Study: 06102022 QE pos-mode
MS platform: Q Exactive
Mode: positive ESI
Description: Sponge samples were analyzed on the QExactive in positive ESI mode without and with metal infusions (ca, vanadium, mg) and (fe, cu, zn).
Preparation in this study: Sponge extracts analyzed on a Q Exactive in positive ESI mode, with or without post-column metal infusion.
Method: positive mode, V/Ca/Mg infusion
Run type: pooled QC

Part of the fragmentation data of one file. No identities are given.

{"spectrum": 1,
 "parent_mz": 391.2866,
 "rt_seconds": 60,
 "peak_list": [[329.8388, 6], [328.9004, 14], [311.8864, 3], [311.8279, 13], [310.8900, 14], [292.8795, 2], [248.9019, 2], [230.9326, 3], [230.8922, 5], [212.9236, 2], [167.0340, 8], [149.0235, 100]]}

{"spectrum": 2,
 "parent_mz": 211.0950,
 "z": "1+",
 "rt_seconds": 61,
 "peak_list": [[211.0950, 100], [206.0580, 5], [205.9593, 4], [205.9269, 2], [203.9528, 2], [203.9350, 15], [199.9679, 3], [196.9209, 3], [194.9463, 5], [193.0852, 2], [188.0470, 8], [187.9152, 6], [185.9388, 5], [184.9211, 3], [173.0668, 3], [166.9094, 6], [165.0072, 6], [148.9775, 2], [148.8991, 8], [136.0018, 2], [130.9671, 4], [128.0197, 5], [117.9907, 3], [102.9704, 4], [84.9598, 29], [82.9452, 4], [80.9480, 37], [76.9281, 3]]}

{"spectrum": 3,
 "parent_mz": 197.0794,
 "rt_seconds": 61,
 "peak_list": [[197.0795, 32], [194.9443, 6], [194.9250, 6], [192.0417, 4], [191.9167, 16], [190.9538, 4], [189.9303, 12], [186.8728, 4], [185.9389, 11], [180.9463, 4], [180.9244, 10], [179.0686, 5], [178.9470, 6], [174.0305, 4], [172.9426, 7], [150.9917, 6], [137.9986, 6], [136.0012, 11], [134.9970, 3], [128.0197, 10], [120.9810, 6], [119.9880, 13], [117.9906, 26], [102.9703, 17], [84.9599, 100], [82.9450, 3], [80.9480, 35], [76.9282, 15]]}

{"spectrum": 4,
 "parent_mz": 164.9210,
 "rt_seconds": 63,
 "peak_list": [[164.9206, 9], [160.0457, 8], [155.9805, 6], [150.9753, 4], [146.9756, 4], [142.0353, 100], [141.9700, 42], [137.0300, 6], [132.9647, 36], [128.0195, 6], [124.0247, 10], [123.9594, 15], [119.0192, 51], [114.9540, 2], [114.0403, 7], [105.0035, 4], [102.9705, 5], [101.0085, 11], [100.0245, 3], [84.9598, 19]]}

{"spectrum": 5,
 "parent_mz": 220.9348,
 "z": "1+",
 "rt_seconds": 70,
 "peak_list": [[216.0019, 3], [202.9974, 4], [197.9921, 34], [192.9486, 4], [179.9813, 47], [174.9376, 4], [148.9771, 2], [118.0351, 7], [100.0244, 15], [90.9767, 100], [82.0139, 5]]}

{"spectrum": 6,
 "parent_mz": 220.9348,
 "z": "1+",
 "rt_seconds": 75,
 "peak_list": [[216.0030, 2], [202.9973, 4], [197.9922, 32], [192.9491, 6], [179.9814, 48], [174.9380, 6], [148.9777, 3], [118.0351, 7], [100.0244, 15], [90.9767, 100], [82.0141, 5]]}

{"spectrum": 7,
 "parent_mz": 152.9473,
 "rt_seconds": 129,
 "peak_list": [[148.0273, 7], [130.0170, 100], [129.0208, 2], [125.0117, 2], [120.0327, 7], [112.0064, 16], [107.0010, 22], [102.0220, 47], [88.9903, 11], [84.0115, 11]]}

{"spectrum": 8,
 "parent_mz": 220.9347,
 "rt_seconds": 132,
 "peak_list": [[197.9920, 16], [192.9498, 3], [179.9813, 21], [174.9387, 3], [118.0350, 4], [100.0245, 5], [90.9768, 100], [82.0140, 2]]}

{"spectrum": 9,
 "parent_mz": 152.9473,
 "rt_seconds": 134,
 "peak_list": [[148.0273, 7], [130.0171, 100], [129.0205, 3], [125.0119, 2], [120.0327, 7], [112.0064, 16], [107.0010, 22], [102.0221, 49], [88.9904, 11], [84.0115, 12]]}

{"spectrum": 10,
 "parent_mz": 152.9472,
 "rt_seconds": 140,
 "peak_list": [[148.0275, 8], [130.0171, 100], [129.0206, 3], [125.0118, 2], [120.0328, 7], [112.0064, 17], [107.0010, 22], [102.0221, 48], [88.9903, 10], [84.0115, 12]]}

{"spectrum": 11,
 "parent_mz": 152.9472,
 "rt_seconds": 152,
 "peak_list": [[148.0275, 8], [130.0171, 100], [129.0205, 2], [125.0118, 2], [120.0328, 8], [112.0064, 16], [107.0010, 22], [102.0221, 50], [88.9904, 11], [84.0115, 11]]}

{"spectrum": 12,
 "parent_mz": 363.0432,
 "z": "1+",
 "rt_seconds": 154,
 "peak_list": [[363.0436, 53], [353.0593, 100], [335.0486, 52], [317.0365, 6], [289.0975, 2], [271.0865, 3], [250.9390, 3], [232.9284, 10], [231.9952, 2], [226.0502, 8], [214.9179, 3], [208.0397, 24], [198.0551, 3], [180.0447, 6], [84.9599, 5]]}

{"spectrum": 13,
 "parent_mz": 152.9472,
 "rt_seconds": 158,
 "peak_list": [[148.0273, 8], [130.0171, 100], [129.0208, 2], [120.0328, 8], [112.0065, 16], [107.0011, 23], [102.0221, 48], [88.9904, 11], [84.0115, 11]]}

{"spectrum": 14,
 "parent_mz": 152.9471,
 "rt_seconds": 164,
 "peak_list": [[148.0276, 10], [130.0171, 100], [129.0205, 3], [125.0600, 3], [125.0115, 2], [120.0327, 8], [112.0064, 16], [111.0805, 2], [111.0443, 5], [107.0010, 22], [102.0221, 51], [93.0699, 3], [88.9903, 12], [84.0115, 12]]}

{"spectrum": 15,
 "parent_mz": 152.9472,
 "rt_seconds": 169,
 "peak_list": [[148.0276, 9], [130.0171, 100], [129.0208, 3], [120.0327, 7], [112.0064, 14], [111.0806, 2], [107.0010, 22], [102.0221, 47], [88.9904, 11], [84.0115, 12]]}

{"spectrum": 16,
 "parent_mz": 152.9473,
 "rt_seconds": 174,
 "peak_list": [[148.0274, 9], [130.0171, 100], [129.0208, 3], [120.0327, 8], [112.0064, 14], [107.0010, 23], [102.0221, 48], [88.9903, 11], [84.0115, 10]]}

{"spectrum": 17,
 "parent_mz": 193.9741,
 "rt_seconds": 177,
 "peak_list": [[176.0346, 32], [170.9732, 20], [170.9579, 15], [156.9578, 2], [153.0329, 5], [152.9618, 3], [152.9479, 12], [152.0344, 5], [149.0602, 3], [148.0277, 13], [142.9781, 8], [141.9707, 10], [135.0445, 37], [134.8871, 3], [132.0448, 93], [130.0171, 100], [129.0208, 4], [112.0064, 17], [108.9614, 7], [107.0491, 2], [107.0011, 4], [104.0496, 33], [102.0222, 13], [88.9902, 3], [84.0114, 3], [82.9333, 2], [82.0264, 2]]}

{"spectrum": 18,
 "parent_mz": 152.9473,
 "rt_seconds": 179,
 "peak_list": [[148.0274, 8], [130.0171, 100], [129.0210, 2], [120.0326, 8], [112.0064, 15], [107.0010, 22], [102.0221, 47], [88.9903, 10], [84.0115, 11]]}

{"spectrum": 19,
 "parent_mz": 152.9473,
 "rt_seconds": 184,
 "peak_list": [[148.0275, 8], [130.0171, 100], [129.0207, 3], [125.0118, 2], [120.0327, 7], [112.0064, 17], [107.0010, 22], [102.0221, 47], [88.9903, 10], [84.0115, 11]]}

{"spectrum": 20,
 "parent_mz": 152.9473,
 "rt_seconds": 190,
 "peak_list": [[148.0275, 8], [130.0171, 100], [129.0208, 3], [125.0118, 2], [120.0328, 8], [112.0064, 17], [107.0010, 22], [102.0221, 47], [88.9904, 11], [84.0115, 11]]}

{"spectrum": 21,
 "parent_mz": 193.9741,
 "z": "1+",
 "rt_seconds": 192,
 "peak_list": [[176.0346, 29], [170.9733, 18], [170.9580, 11], [156.9581, 2], [153.0330, 5], [152.9478, 12], [152.8973, 2], [152.0347, 4], [149.0600, 3], [148.0277, 9], [142.9784, 6], [141.9709, 9], [139.8937, 2], [135.0444, 35], [132.0448, 76], [130.0171, 100], [129.0208, 5], [120.0330, 3], [112.0065, 13], [108.9615, 3], [107.0013, 4], [104.0497, 30], [102.0222, 12], [88.9907, 3], [84.0113, 4], [82.0261, 2]]}

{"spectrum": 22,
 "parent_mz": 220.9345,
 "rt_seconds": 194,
 "peak_list": [[186.0903, 100], [185.0825, 37], [169.0636, 4], [108.0683, 9], [107.0604, 3], [90.9767, 27]]}

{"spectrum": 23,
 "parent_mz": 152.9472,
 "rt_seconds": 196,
 "peak_list": [[148.0275, 8], [130.0171, 100], [129.0209, 2], [125.0118, 2], [120.0327, 8], [112.0064, 15], [107.0010, 21], [102.0221, 46], [88.9903, 10], [84.0115, 11]]}

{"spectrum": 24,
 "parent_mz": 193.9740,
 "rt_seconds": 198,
 "peak_list": [[176.0343, 28], [170.9731, 19], [170.9576, 12], [153.0329, 4], [152.9471, 12], [152.0343, 4], [148.0276, 7], [142.9783, 9], [141.9706, 9], [135.0444, 37], [134.0239, 3], [132.0448, 73], [130.0171, 100], [129.0206, 5], [120.0327, 3], [118.9544, 2], [112.0063, 13], [108.9613, 6], [107.0008, 2], [104.0495, 31], [102.0222, 12], [88.9902, 3], [84.0115, 2], [82.9333, 5]]}

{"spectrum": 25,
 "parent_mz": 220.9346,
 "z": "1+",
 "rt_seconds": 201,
 "peak_list": [[197.9922, 10], [186.0905, 6], [185.0826, 3], [179.9814, 13], [118.0353, 3], [100.0245, 5], [90.9767, 100]]}

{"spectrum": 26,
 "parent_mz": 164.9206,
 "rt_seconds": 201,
 "peak_list": [[164.9206, 100], [160.0458, 6], [142.0352, 69], [141.9707, 46], [137.0297, 4], [128.0193, 2], [124.0248, 6], [119.0192, 39], [118.9553, 2], [114.0403, 2], [101.0256, 3], [101.0085, 7], [100.0245, 2], [82.9333, 3]]}

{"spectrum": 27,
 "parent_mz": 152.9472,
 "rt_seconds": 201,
 "peak_list": [[148.0274, 10], [130.0171, 100], [129.0204, 3], [120.0327, 8], [112.0064, 16], [107.0010, 22], [102.0221, 49], [88.9903, 11], [84.0115, 12]]}

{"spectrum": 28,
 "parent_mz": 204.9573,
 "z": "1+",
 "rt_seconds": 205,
 "peak_list": [[199.9892, 10], [181.9783, 11], [102.0221, 11], [100.0244, 4], [90.9767, 100], [87.0441, 2], [82.9452, 3]]}

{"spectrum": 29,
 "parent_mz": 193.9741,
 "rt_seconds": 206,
 "peak_list": [[176.0347, 30], [170.9732, 19], [170.9581, 13], [156.9577, 3], [153.0324, 4], [152.9479, 9], [152.0347, 4], [148.0275, 9], [142.9783, 5], [141.9705, 9], [135.0445, 43], [134.0237, 2], [132.0447, 73], [130.0170, 100], [129.0203, 6], [112.0063, 14], [108.9615, 2], [107.9598, 2], [107.0492, 2], [107.0009, 4], [104.0495, 25], [102.0221, 14], [88.9902, 4], [84.0114, 4], [82.9332, 4]]}

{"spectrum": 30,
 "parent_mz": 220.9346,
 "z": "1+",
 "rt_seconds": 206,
 "peak_list": [[202.9981, 3], [197.9923, 17], [192.9498, 2], [179.9814, 25], [174.9382, 2], [118.0352, 6], [100.0245, 7], [90.9767, 100], [82.0139, 2]]}

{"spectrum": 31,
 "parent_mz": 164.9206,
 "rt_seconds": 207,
 "peak_list": [[164.9207, 100], [160.0456, 5], [142.0353, 41], [141.9707, 29], [137.0301, 3], [128.0194, 1], [124.0250, 4], [123.0804, 1], [119.0193, 25], [118.9549, 2], [114.0402, 1], [101.0253, 4], [101.0083, 6], [100.0243, 2], [82.9334, 3]]}

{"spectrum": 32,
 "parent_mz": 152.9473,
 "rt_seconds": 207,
 "peak_list": [[148.0273, 9], [130.0170, 100], [129.0207, 3], [125.0115, 2], [120.0327, 8], [112.0064, 15], [107.0010, 23], [102.0221, 46], [88.9903, 10], [84.0115, 11]]}

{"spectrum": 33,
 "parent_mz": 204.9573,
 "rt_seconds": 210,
 "peak_list": [[199.9893, 11], [181.9784, 16], [120.0329, 2], [102.0221, 12], [100.0245, 5], [90.9767, 100], [87.0440, 3], [84.0116, 3], [82.9453, 3]]}

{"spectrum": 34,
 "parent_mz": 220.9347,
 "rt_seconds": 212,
 "peak_list": [[216.0025, 2], [202.9976, 2], [197.9923, 20], [179.9814, 23], [174.9379, 3], [118.0351, 5], [100.0245, 8], [90.9768, 100], [82.0139, 3]]}

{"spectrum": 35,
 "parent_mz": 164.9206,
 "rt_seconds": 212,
 "peak_list": [[164.9207, 100], [160.0456, 3], [142.0353, 35], [141.9707, 26], [137.0300, 2], [128.0195, 1], [124.0246, 4], [123.0808, 1], [119.0192, 17], [118.9546, 1], [101.0253, 2], [101.0085, 4], [100.0241, 1], [82.9335, 3]]}

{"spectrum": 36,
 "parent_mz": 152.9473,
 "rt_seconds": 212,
 "peak_list": [[148.0275, 8], [130.0172, 100], [129.0207, 3], [120.0328, 7], [112.0065, 16], [107.0011, 22], [102.0221, 48], [88.9904, 11], [84.0116, 11]]}

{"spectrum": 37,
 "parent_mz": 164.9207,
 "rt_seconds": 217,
 "peak_list": [[164.9207, 100], [160.0454, 2], [142.0353, 32], [141.9707, 25], [137.0296, 2], [128.0194, 1], [124.0247, 4], [123.0809, 1], [119.0854, 1], [119.0192, 18], [118.9544, 1], [114.0401, 1], [101.0254, 2], [101.0084, 3], [100.0241, 1], [82.9333, 3]]}

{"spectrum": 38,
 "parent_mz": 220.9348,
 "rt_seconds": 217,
 "peak_list": [[216.0023, 4], [202.9975, 3], [197.9921, 21], [192.9492, 3], [179.9814, 30], [174.9386, 3], [118.0350, 6], [100.0244, 11], [90.9767, 100], [82.0139, 3]]}

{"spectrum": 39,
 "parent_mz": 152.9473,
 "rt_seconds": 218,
 "peak_list": [[148.0274, 10], [130.0171, 100], [129.0205, 3], [120.0327, 9], [112.0064, 15], [107.0010, 23], [102.0221, 50], [88.9904, 11], [84.0115, 12]]}

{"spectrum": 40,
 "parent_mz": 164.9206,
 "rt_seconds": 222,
 "peak_list": [[164.9207, 100], [160.0454, 3], [142.0352, 33], [141.9707, 20], [137.0299, 2], [128.0196, 1], [124.0246, 3], [119.0192, 17], [101.0254, 2], [101.0084, 3], [100.0242, 1], [82.9334, 2]]}

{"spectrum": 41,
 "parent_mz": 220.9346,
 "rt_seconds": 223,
 "peak_list": [[216.0025, 4], [202.9974, 3], [197.9921, 28], [192.9486, 3], [179.9814, 34], [174.9380, 4], [118.0351, 7], [100.0244, 13], [90.9767, 100], [82.0139, 4]]}

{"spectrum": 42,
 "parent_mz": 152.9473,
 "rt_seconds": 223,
 "peak_list": [[148.0274, 8], [130.0170, 100], [129.0206, 3], [125.0117, 2], [120.0327, 8], [112.0064, 16], [107.0010, 21], [102.0220, 48], [88.9904, 11], [84.0115, 11]]}

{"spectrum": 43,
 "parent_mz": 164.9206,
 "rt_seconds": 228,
 "peak_list": [[164.9206, 100], [160.0454, 3], [142.0352, 31], [141.9706, 19], [137.0300, 3], [128.0198, 1], [124.0242, 2], [123.0802, 1], [119.0192, 16], [118.9549, 1], [101.0251, 2], [101.0085, 3], [100.0248, 1], [82.9333, 1]]}

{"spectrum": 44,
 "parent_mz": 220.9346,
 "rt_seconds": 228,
 "peak_list": [[216.0028, 4], [202.9973, 3], [197.9921, 31], [192.9484, 3], [179.9813, 38], [174.9379, 5], [136.0455, 3], [118.0351, 9], [100.0244, 13], [90.9767, 100], [82.0139, 5]]}

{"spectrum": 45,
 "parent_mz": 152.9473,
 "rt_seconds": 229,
 "peak_list": [[148.0274, 8], [130.0170, 100], [129.0206, 3], [125.0117, 2], [120.0327, 8], [112.0064, 15], [107.0010, 22], [102.0220, 46], [88.9903, 11], [84.0115, 11]]}

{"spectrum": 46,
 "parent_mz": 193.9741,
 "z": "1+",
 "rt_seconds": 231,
 "peak_list": [[176.0344, 22], [170.9731, 13], [170.9578, 12], [153.0327, 6], [152.9470, 12], [152.0345, 3], [148.0273, 11], [142.9787, 8], [141.9708, 5], [135.1174, 3], [135.0444, 33], [134.0238, 3], [132.0447, 52], [130.0171, 100], [129.0205, 5], [112.0064, 15], [108.9611, 5], [107.0009, 5], [104.0496, 16], [102.0219, 11], [88.9903, 4], [84.0114, 4], [82.9334, 3]]}

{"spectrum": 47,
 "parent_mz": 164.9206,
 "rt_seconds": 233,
 "peak_list": [[164.9207, 100], [160.0457, 3], [142.0352, 29], [141.9707, 18], [137.0296, 2], [128.0199, 1], [125.8444, 1], [124.0248, 2], [119.0192, 14], [118.9547, 1], [114.0400, 1], [101.0254, 2], [101.0083, 3], [100.0246, 1], [83.0144, 1], [82.9333, 2]]}

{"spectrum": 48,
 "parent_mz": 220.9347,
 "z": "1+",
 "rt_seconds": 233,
 "peak_list": [[216.0025, 5], [202.9975, 3], [197.9921, 34], [192.9485, 3], [179.9814, 40], [174.9382, 5], [136.0461, 2], [118.0351, 9], [100.0245, 13], [90.9767, 100], [87.0805, 4], [82.0139, 4]]}

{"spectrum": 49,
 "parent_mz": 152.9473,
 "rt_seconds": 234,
 "peak_list": [[148.0274, 8], [130.0170, 100], [129.0206, 2], [125.0117, 2], [120.0328, 7], [112.0064, 16], [107.0010, 22], [102.0220, 45], [88.9903, 10], [84.0115, 11]]}

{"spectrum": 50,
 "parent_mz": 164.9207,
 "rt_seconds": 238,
 "peak_list": [[164.9207, 100], [160.0460, 2], [142.0353, 27], [141.9707, 19], [137.0298, 2], [124.0247, 3], [123.0802, 1], [119.0192, 17], [118.9544, 1], [118.0348, 1], [101.0254, 2], [101.0143, 1], [101.0085, 3], [100.0244, 1], [82.9334, 2]]}

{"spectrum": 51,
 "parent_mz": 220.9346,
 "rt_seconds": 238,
 "peak_list": [[216.0025, 6], [202.9972, 3], [197.9922, 32], [192.9489, 3], [179.9814, 40], [174.9381, 5], [136.0463, 2], [118.0351, 10], [100.0245, 12], [90.9767, 100], [82.0139, 4]]}
